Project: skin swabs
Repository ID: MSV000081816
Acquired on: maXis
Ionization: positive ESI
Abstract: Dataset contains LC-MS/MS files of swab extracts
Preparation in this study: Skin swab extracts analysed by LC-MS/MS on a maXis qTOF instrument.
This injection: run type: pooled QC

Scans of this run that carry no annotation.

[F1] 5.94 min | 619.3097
89.065 : 2; 133.093 : 2; 177.114 : 2; 287.146 : 2; 302.265 : 2; 319.224 : 5; 322.206 : 2; 332.091 : 1; 341.208 : 2; 350.947 : 2; 374.022 : 2; 428.325 : 2; 459.747 : 2; 461.705 : 2; 499.364 : 10; 500.355 : 2; 524.774 : 2; 539.075 : 2; 539.355 : 2; 539.415 : 4; 548.857 : 2; 558.027 : 2; 616.405 : 2; 616.466 : 5; 616.546 : 2; 617.355 : 3; 617.473 : 5; 619.309 : 100

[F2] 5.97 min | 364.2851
131.986 : 3; 178.833 : 3; 191.140 : 15; 195.118 : 8; 215.141 : 15; 228.114 : 7; 240.232 : 11; 255.214 : 13; 259.203 : 7; 267.227 : 16; 273.191 : 10; 298.268 : 3; 319.227 : 100; 320.232 : 11; 321.151 : 9; 323.201 : 9; 329.224 : 17; 345.175 : 7; 362.258 : 7

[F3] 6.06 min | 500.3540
117.108 : 4; 194.000 : 4; 228.120 : 8; 229.132 : 3; 263.210 : 5; 273.132 : 3; 273.165 : 3; 303.235 : 4; 311.930 : 3; 317.965 : 5; 377.267 : 4; 401.111 : 4; 411.257 : 6; 419.316 : 4; 421.345 : 11; 431.250 : 5; 457.228 : 15; 459.191 : 4; 459.225 : 7; 475.284 : 4; 480.361 : 4; 481.402 : 4; 485.337 : 3; 497.252 : 4; 497.310 : 7; 498.253 : 4; 498.389 : 5; 500.355 : 100

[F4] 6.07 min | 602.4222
113.063 : 2; 133.094 : 2; 147.099 : 1; 169.106 : 2; 170.118 : 1; 174.121 : 2; 177.123 : 2; 189.109 : 1; 195.124 : 1; 197.077 : 2; 277.241 : 2; 303.149 : 2; 313.171 : 2; 338.147 : 1; 344.247 : 1; 349.180 : 10; 436.344 : 1; 517.073 : 2; 520.382 : 2; 524.408 : 2; 564.044 : 1; 583.571 : 2; 594.307 : 1; 599.380 : 2; 600.127 : 3; 600.398 : 1; 600.450 : 2; 602.424 : 100

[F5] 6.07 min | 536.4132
101.061 : 2; 199.098 : 1; 212.917 : 2; 240.229 : 2; 241.242 : 1; 254.247 : 100; 255.252 : 20; 289.206 : 1; 351.150 : 2; 362.195 : 1; 370.237 : 1; 371.248 : 2; 399.311 : 2; 413.163 : 1; 430.314 : 1; 452.230 : 1; 459.299 : 1; 481.100 : 1; 492.388 : 7; 493.388 : 2; 494.399 : 2; 495.225 : 3; 495.331 : 1; 495.421 : 1; 503.364 : 1; 522.398 : 2; 534.343 : 1; 536.411 : 21

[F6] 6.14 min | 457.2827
127.151 : 5; 177.118 : 3; 187.028 : 4; 195.123 : 26; 228.124 : 5; 237.145 : 4; 261.239 : 2; 276.076 : 5; 291.168 : 4; 308.126 : 4; 319.293 : 6; 344.136 : 2; 368.182 : 4; 375.201 : 2; 375.232 : 2; 377.258 : 4; 377.327 : 100; 378.172 : 6; 378.331 : 14; 378.918 : 2; 379.330 : 3; 393.316 : 5; 420.340 : 2; 441.379 : 2; 454.374 : 3; 455.161 : 6; 455.312 : 5; 457.279 : 4

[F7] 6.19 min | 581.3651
87.052 : 5; 101.077 : 4; 118.092 : 5; 133.088 : 4; 170.087 : 3; 189.128 : 4; 200.102 : 4; 204.011 : 3; 205.151 : 4; 237.180 : 3; 260.058 : 3; 265.164 : 5; 266.185 : 7; 279.219 : 4; 339.144 : 4; 339.853 : 3; 403.235 : 3; 421.340 : 3; 421.379 : 5; 494.001 : 4; 503.338 : 4; 513.149 : 4; 561.399 : 3; 578.350 : 4; 579.305 : 4; 579.698 : 5; 579.836 : 7; 581.369 : 100

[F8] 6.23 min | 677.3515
175.154 : 2; 265.215 : 2; 271.170 : 2; 299.717 : 2; 304.244 : 2; 343.219 : 2; 345.042 : 2; 349.177 : 2; 375.195 : 2; 404.219 : 2; 416.266 : 2; 429.267 : 2; 470.938 : 3; 511.230 : 2; 554.466 : 3; 557.395 : 13; 558.406 : 4; 576.415 : 3; 577.416 : 3; 597.456 : 3; 598.465 : 4; 598.513 : 2; 621.396 : 2; 639.394 : 2; 659.437 : 2; 674.505 : 3; 675.382 : 2; 677.351 : 100

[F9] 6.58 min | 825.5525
117.093 : 2; 133.082 : 3; 161.099 : 3; 165.089 : 3; 177.012 : 2; 177.093 : 3; 191.101 : 2; 200.014 : 2; 215.100 : 2; 221.137 : 3; 273.241 : 2; 317.255 : 2; 337.065 : 2; 385.184 : 3; 409.219 : 2; 424.785 : 2; 436.335 : 2; 595.329 : 3; 616.487 : 2; 704.509 : 3; 760.289 : 2; 786.482 : 2; 791.309 : 2; 809.516 : 3; 821.585 : 4; 823.489 : 3; 823.588 : 3; 825.555 : 100

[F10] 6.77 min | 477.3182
83.088 : 9; 89.062 : 6; 117.106 : 4; 133.086 : 17; 141.070 : 6; 145.123 : 5; 159.142 : 6; 165.126 : 4; 193.048 : 3; 205.147 : 3; 211.133 : 4; 215.120 : 4; 221.135 : 4; 233.173 : 4; 265.174 : 5; 282.286 : 6; 295.144 : 3; 306.049 : 4; 309.939 : 4; 328.244 : 4; 359.297 : 7; 376.329 : 4; 389.315 : 3; 414.148 : 3; 443.029 : 4; 475.312 : 62; 475.812 : 18; 477.320 : 100

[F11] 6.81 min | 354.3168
85.044 : 6; 97.102 : 16; 99.063 : 42; 115.055 : 24; 152.085 : 22; 154.084 : 17; 167.184 : 23; 168.870 : 13; 183.086 : 20; 199.181 : 22; 214.029 : 12; 295.315 : 24; 307.086 : 11; 313.260 : 16; 314.294 : 16; 321.340 : 4; 331.301 : 73; 332.021 : 7; 332.301 : 16; 335.237 : 11; 354.319 : 100

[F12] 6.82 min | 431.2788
117.090 : 6; 133.087 : 18; 149.056 : 8; 161.003 : 9; 177.113 : 12; 199.110 : 7; 228.121 : 25; 250.169 : 8; 259.043 : 10; 272.152 : 9; 285.180 : 10; 289.218 : 8; 300.286 : 9; 311.162 : 6; 311.292 : 87; 312.293 : 14; 313.300 : 14; 343.185 : 10; 367.175 : 8; 389.250 : 11; 389.324 : 6; 397.317 : 6; 407.983 : 6; 415.326 : 8; 416.323 : 8; 428.767 : 8; 429.315 : 15; 431.281 : 100

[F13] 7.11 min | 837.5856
219.127 : 2; 303.134 : 2; 348.296 : 2; 417.159 : 2; 419.236 : 3; 449.277 : 2; 458.366 : 2; 467.374 : 2; 474.190 : 2; 495.347 : 2; 503.286 : 2; 561.276 : 2; 595.347 : 3; 619.362 : 2; 637.395 : 2; 677.454 : 2; 682.564 : 1; 689.222 : 2; 729.969 : 2; 753.333 : 2; 775.927 : 2; 800.444 : 2; 801.078 : 2; 833.605 : 2; 834.643 : 4; 835.565 : 7; 835.617 : 3; 837.591 : 100

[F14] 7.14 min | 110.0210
84.947 : 12; 87.005 : 65; 88.004 : 69; 98.016 : 54; 98.883 : 16; 99.014 : 55; 99.948 : 74; 110.022 : 100

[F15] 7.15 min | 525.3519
141.133 : 7; 173.022 : 8; 191.121 : 10; 196.897 : 9; 228.175 : 8; 260.825 : 8; 261.180 : 6; 262.016 : 13; 268.303 : 9; 270.318 : 10; 300.356 : 8; 327.164 : 7; 349.976 : 7; 351.191 : 8; 359.302 : 9; 365.257 : 8; 379.967 : 8; 411.328 : 10; 417.246 : 8; 429.228 : 8; 482.383 : 8; 483.001 : 9; 514.351 : 8; 514.856 : 8; 522.598 : 79; 523.424 : 7; 523.610 : 31; 525.348 : 100

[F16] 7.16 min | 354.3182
83.021 : 3; 99.061 : 6; 101.040 : 4; 103.058 : 4; 109.102 : 9; 113.085 : 6; 117.076 : 11; 129.085 : 6; 131.087 : 4; 147.085 : 6; 228.126 : 18; 229.192 : 1; 233.196 : 6; 236.937 : 2; 251.273 : 14; 255.170 : 4; 295.283 : 7; 298.805 : 3; 311.152 : 3; 313.290 : 22; 314.292 : 7; 331.303 : 60; 332.308 : 22; 336.240 : 2; 336.305 : 5; 338.344 : 10; 354.319 : 100

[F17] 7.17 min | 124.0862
115.966 : 11; 124.087 : 100

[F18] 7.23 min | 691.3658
89.058 : 1; 165.174 : 1; 203.167 : 1; 229.207 : 1; 239.092 : 2; 262.136 : 1; 263.703 : 1; 358.157 : 1; 415.250 : 1; 416.257 : 1; 567.335 : 1; 571.422 : 7; 572.419 : 6; 573.439 : 2; 590.432 : 2; 591.432 : 1; 611.419 : 2; 611.468 : 1; 612.411 : 1; 613.489 : 1; 633.451 : 2; 634.462 : 1; 634.843 : 1; 649.219 : 1; 655.329 : 1; 688.498 : 1; 689.477 : 1; 691.367 : 100

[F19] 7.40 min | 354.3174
97.101 : 7; 99.063 : 22; 101.038 : 7; 113.080 : 7; 117.073 : 9; 118.072 : 7; 129.073 : 16; 131.092 : 6; 143.084 : 9; 147.081 : 12; 165.163 : 6; 228.118 : 8; 239.219 : 7; 240.067 : 7; 254.229 : 7; 255.215 : 7; 295.273 : 9; 296.278 : 5; 313.289 : 10; 314.284 : 5; 328.867 : 6; 331.148 : 9; 331.305 : 46; 332.305 : 19; 333.297 : 6; 335.215 : 7; 336.310 : 7; 354.321 : 100

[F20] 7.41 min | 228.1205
184.088 : 19; 228.121 : 100

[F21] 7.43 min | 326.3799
163.110 : 2; 283.148 : 4; 326.378 : 100

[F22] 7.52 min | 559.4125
89.064 : 20; 101.074 : 19; 115.074 : 14; 127.146 : 16; 133.094 : 16; 147.102 : 14; 157.121 : 11; 158.970 : 19; 229.214 : 15; 230.219 : 27; 234.186 : 18; 279.209 : 17; 303.175 : 13; 309.287 : 14; 321.938 : 19; 337.217 : 13; 345.156 : 12; 369.246 : 16; 371.102 : 16; 377.461 : 21; 391.231 : 10; 398.289 : 23; 410.276 : 14; 431.273 : 10; 436.295 : 5; 479.834 : 9; 556.386 : 14; 559.414 : 100

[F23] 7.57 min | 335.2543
233.119 : 9; 263.034 : 2; 273.971 : 2; 277.256 : 10; 333.277 : 13; 335.257 : 100

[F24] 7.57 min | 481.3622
192.023 : 14; 221.141 : 15; 223.143 : 14; 228.124 : 18; 232.133 : 4; 301.272 : 13; 333.176 : 11; 361.174 : 11; 367.232 : 13; 372.254 : 10; 388.287 : 16; 400.207 : 5; 401.273 : 15; 419.231 : 16; 422.213 : 16; 424.202 : 13; 441.291 : 19; 447.231 : 19; 456.314 : 10; 467.147 : 8; 478.325 : 7; 478.358 : 12; 481.359 : 100

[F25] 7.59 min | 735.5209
115.080 : 4; 117.003 : 2; 141.097 : 3; 196.863 : 3; 242.850 : 2; 251.080 : 3; 387.199 : 5; 434.364 : 2; 437.885 : 3; 483.335 : 2; 488.984 : 3; 493.881 : 2; 504.370 : 2; 587.394 : 3; 650.897 : 4; 670.191 : 2; 672.446 : 2; 674.401 : 3; 675.480 : 4; 684.096 : 3; 690.407 : 3; 694.927 : 4; 696.914 : 3; 699.441 : 3; 732.517 : 5; 733.500 : 10; 733.596 : 3; 735.521 : 100

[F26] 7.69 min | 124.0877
105.072 : 5; 124.087 : 100

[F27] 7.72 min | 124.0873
124.037 : 34; 124.061 : 13; 124.088 : 100

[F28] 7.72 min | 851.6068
272.259 : 1; 307.107 : 1; 309.271 : 2; 353.125 : 2; 406.293 : 2; 428.086 : 2; 453.249 : 2; 471.025 : 2; 474.980 : 2; 537.330 : 2; 539.103 : 1; 540.853 : 2; 559.141 : 1; 583.792 : 2; 665.013 : 2; 674.990 : 2; 739.402 : 1; 753.702 : 2; 766.990 : 1; 807.989 : 2; 809.191 : 2; 810.080 : 2; 814.015 : 1; 815.421 : 2; 848.584 : 3; 850.043 : 3; 850.106 : 2; 851.608 : 100

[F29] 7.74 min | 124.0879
123.088 : 17; 124.089 : 100; 124.352 : 1

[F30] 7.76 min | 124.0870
116.968 : 8; 124.088 : 100

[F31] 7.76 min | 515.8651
89.062 : 69; 91.087 : 32; 101.073 : 30; 125.136 : 24; 133.084 : 38; 166.099 : 44; 177.121 : 54; 191.127 : 23; 232.131 : 32; 243.153 : 60; 294.046 : 24; 300.222 : 30; 313.305 : 24; 378.214 : 30; 381.251 : 35; 387.225 : 28; 419.244 : 32; 427.281 : 29; 459.392 : 35; 472.230 : 41; 476.147 : 34; 482.351 : 32; 500.408 : 30; 507.346 : 100; 507.862 : 31; 508.790 : 34; 513.886 : 34; 515.862 : 57

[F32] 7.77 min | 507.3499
103.076 : 64; 144.080 : 82; 169.198 : 66; 177.113 : 100; 179.020 : 85; 185.189 : 87; 199.098 : 53; 199.128 : 53; 258.200 : 72; 264.191 : 63; 300.810 : 41; 309.156 : 73; 331.170 : 28; 339.339 : 73; 346.313 : 37; 357.338 : 30; 358.217 : 39; 383.326 : 59; 465.388 : 58; 467.311 : 47; 468.029 : 55; 481.294 : 72; 485.350 : 46; 505.331 : 63

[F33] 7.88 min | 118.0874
90.937 : 12; 99.287 : 3; 118.087 : 100

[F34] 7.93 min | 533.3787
95.088 : 6; 131.109 : 5; 170.022 : 6; 172.114 : 6; 182.888 : 1; 228.127 : 8; 282.281 : 5; 286.052 : 4; 291.922 : 5; 310.089 : 7; 313.201 : 12; 330.742 : 2; 345.856 : 2; 359.168 : 5; 359.780 : 1; 361.114 : 5; 370.409 : 2; 395.341 : 5; 407.254 : 8; 489.825 : 5; 490.121 : 5; 491.292 : 4; 491.474 : 6; 531.340 : 15; 531.416 : 4; 531.506 : 5; 533.379 : 100

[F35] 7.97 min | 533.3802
113.963 : 3; 117.090 : 3; 183.913 : 1; 228.122 : 3; 264.702 : 1; 271.145 : 1; 273.166 : 2; 274.254 : 3; 282.315 : 4; 325.181 : 2; 370.800 : 1; 373.822 : 2; 407.219 : 2; 415.274 : 2; 447.275 : 3; 448.266 : 1; 457.507 : 1; 461.285 : 5; 480.879 : 2; 485.213 : 2; 494.836 : 1; 496.855 : 1; 530.406 : 3; 531.386 : 2; 531.412 : 2; 531.740 : 1; 531.851 : 3; 533.379 : 100

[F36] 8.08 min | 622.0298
93.077 : 7; 168.001 : 8; 228.140 : 7; 232.923 : 7; 244.853 : 7; 246.917 : 5; 248.919 : 6; 254.929 : 12; 283.239 : 7; 290.928 : 5; 294.938 : 6; 322.221 : 7; 330.722 : 10; 340.279 : 8; 358.145 : 7; 413.989 : 11; 478.193 : 8; 478.995 : 6; 521.433 : 6; 539.995 : 11; 558.020 : 6; 579.044 : 7; 586.974 : 8; 603.545 : 6; 618.916 : 7; 619.932 : 11; 620.407 : 6; 622.036 : 100

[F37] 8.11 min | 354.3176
88.029 : 3; 97.099 : 3; 99.066 : 2; 113.078 : 8; 114.081 : 3; 122.103 : 3; 127.092 : 5; 129.074 : 3; 131.091 : 5; 147.084 : 6; 153.161 : 4; 205.193 : 3; 225.204 : 2; 295.279 : 8; 309.110 : 2; 310.320 : 3; 313.292 : 21; 314.295 : 4; 322.275 : 3; 331.302 : 65; 331.384 : 3; 332.306 : 18; 333.310 : 5; 336.307 : 3; 337.319 : 5; 349.307 : 3; 352.390 : 2; 354.317 : 100

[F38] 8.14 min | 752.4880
82.947 : 15; 87.049 : 22; 205.041 : 17; 284.989 : 10; 373.737 : 16; 385.265 : 18; 401.257 : 11; 424.367 : 11; 546.583 : 10; 568.047 : 14; 585.806 : 11; 675.529 : 10; 684.373 : 11; 686.445 : 15; 699.931 : 12; 708.456 : 11; 708.524 : 16; 708.976 : 16; 715.613 : 10; 716.958 : 9; 721.480 : 9; 721.989 : 10; 722.593 : 18; 741.210 : 20; 749.588 : 11; 750.015 : 12; 750.517 : 27; 752.483 : 100

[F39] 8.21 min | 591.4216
165.120 : 3; 169.201 : 5; 207.098 : 4; 210.089 : 5; 228.114 : 7; 255.223 : 3; 273.206 : 7; 299.061 : 6; 331.209 : 3; 356.061 : 4; 388.093 : 5; 404.010 : 5; 413.451 : 2; 465.419 : 6; 491.314 : 4; 505.312 : 4; 507.328 : 4; 513.382 : 5; 529.118 : 5; 559.121 : 3; 559.379 : 3; 573.235 : 7; 586.924 : 2; 588.521 : 4; 589.297 : 5; 589.431 : 12; 589.750 : 8; 591.420 : 100

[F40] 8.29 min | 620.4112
179.081 : 14; 200.014 : 14; 207.984 : 18; 243.129 : 20; 282.091 : 14; 289.946 : 11; 302.834 : 13; 309.959 : 15; 351.966 : 12; 373.972 : 17; 377.211 : 14; 400.716 : 13; 413.988 : 12; 416.954 : 12; 540.024 : 12; 545.866 : 12; 549.895 : 15; 554.866 : 16; 567.867 : 21; 568.351 : 16; 576.397 : 23; 581.448 : 13; 591.345 : 13; 596.384 : 18; 609.436 : 21; 618.488 : 14; 618.904 : 15; 620.415 : 100

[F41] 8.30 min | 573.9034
87.046 : 13; 89.068 : 15; 113.063 : 14; 114.138 : 13; 133.084 : 44; 135.103 : 13; 166.089 : 21; 177.116 : 16; 232.132 : 17; 240.120 : 15; 298.166 : 14; 333.189 : 13; 342.186 : 14; 371.240 : 13; 391.200 : 22; 399.268 : 15; 417.239 : 17; 421.233 : 17; 439.246 : 16; 439.281 : 16; 447.347 : 13; 527.289 : 13; 543.880 : 16; 565.387 : 26; 565.896 : 24; 566.403 : 14; 570.329 : 27; 573.904 : 100

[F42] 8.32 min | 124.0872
96.944 : 5; 124.087 : 100

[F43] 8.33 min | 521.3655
89.061 : 40; 98.112 : 19; 101.098 : 14; 115.112 : 31; 133.089 : 100; 144.084 : 23; 166.090 : 52; 167.183 : 18; 173.151 : 39; 177.108 : 42; 197.230 : 14; 217.103 : 21; 270.319 : 18; 276.158 : 27; 293.818 : 17; 298.356 : 15; 333.185 : 16; 358.267 : 15; 372.241 : 31; 377.219 : 36; 385.334 : 20; 392.753 : 48; 395.224 : 46; 415.252 : 15; 421.236 : 19; 437.239 : 18; 503.308 : 14

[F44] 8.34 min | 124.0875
123.091 : 16; 124.066 : 3; 124.088 : 100; 124.217 : 2; 124.494 : 1

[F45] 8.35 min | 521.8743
85.101 : 58; 117.089 : 27; 127.148 : 54; 166.090 : 48; 173.146 : 36; 188.115 : 41; 210.118 : 41; 214.160 : 29; 217.101 : 32; 222.142 : 34; 228.119 : 31; 229.224 : 32; 232.123 : 29; 254.142 : 34; 270.310 : 100; 276.787 : 34; 293.209 : 30; 299.347 : 52; 310.320 : 31; 331.167 : 36; 353.768 : 42; 427.800 : 30; 441.349 : 47; 488.822 : 33; 498.362 : 31; 505.335 : 43

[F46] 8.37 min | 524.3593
115.109 : 3; 173.153 : 3; 185.051 : 2; 215.034 : 3; 261.240 : 1; 268.299 : 2; 270.313 : 7; 272.193 : 4; 297.084 : 3; 297.344 : 2; 298.346 : 4; 337.239 : 2; 365.895 : 2; 370.895 : 1; 413.758 : 1; 424.135 : 2; 448.310 : 3; 450.353 : 4; 484.974 : 2; 486.170 : 1; 488.321 : 2; 489.123 : 2; 507.425 : 3; 509.403 : 2; 518.887 : 2; 522.597 : 100; 522.809 : 1; 524.361 : 57

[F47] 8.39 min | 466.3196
89.061 : 5; 133.090 : 14; 153.172 : 5; 155.100 : 11; 173.055 : 4; 177.116 : 9; 213.116 : 6; 221.137 : 10; 228.119 : 4; 243.152 : 6; 265.816 : 6; 306.944 : 5; 311.208 : 5; 336.263 : 8; 341.334 : 5; 345.186 : 8; 385.331 : 4; 385.371 : 4; 392.064 : 4; 393.212 : 4; 415.284 : 4; 419.233 : 8; 419.928 : 6; 424.318 : 5; 456.326 : 6; 464.109 : 4; 464.355 : 5; 466.321 : 100

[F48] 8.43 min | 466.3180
82.946 : 29; 140.904 : 27; 177.112 : 37; 190.906 : 24; 228.139 : 11; 259.176 : 35; 269.819 : 17; 329.174 : 42; 343.209 : 21; 381.937 : 23; 393.314 : 30; 400.873 : 28; 403.816 : 5; 407.081 : 16; 466.317 : 100

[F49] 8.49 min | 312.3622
112.117 : 4; 192.017 : 2; 256.865 : 1; 271.260 : 3; 290.173 : 1; 290.889 : 3; 310.312 : 6; 312.360 : 100

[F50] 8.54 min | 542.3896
81.032 : 66; 83.063 : 10; 101.102 : 21; 101.120 : 11; 115.095 : 10; 115.114 : 71; 117.092 : 9; 122.056 : 10; 158.135 : 9; 173.155 : 100; 175.130 : 15; 185.138 : 16; 214.153 : 11; 231.195 : 37; 232.201 : 24; 233.176 : 21; 249.196 : 9; 289.247 : 14; 291.217 : 16; 301.216 : 11; 311.213 : 10; 347.276 : 14; 371.247 : 13; 373.258 : 9; 388.282 : 11; 487.319 : 9; 488.332 : 14; 503.356 : 10

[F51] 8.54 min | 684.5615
127.153 : 16; 133.085 : 16; 169.196 : 12; 175.133 : 20; 176.113 : 11; 177.126 : 19; 188.057 : 11; 193.143 : 26; 198.223 : 14; 233.177 : 16; 249.885 : 12; 252.166 : 11; 261.221 : 98; 261.302 : 16; 262.236 : 22; 273.166 : 14; 285.222 : 14; 299.856 : 11; 310.230 : 13; 319.264 : 100; 320.269 : 36; 334.224 : 13; 367.265 : 12; 511.405 : 13; 600.871 : 10; 602.936 : 10; 682.302 : 12; 684.559 : 62
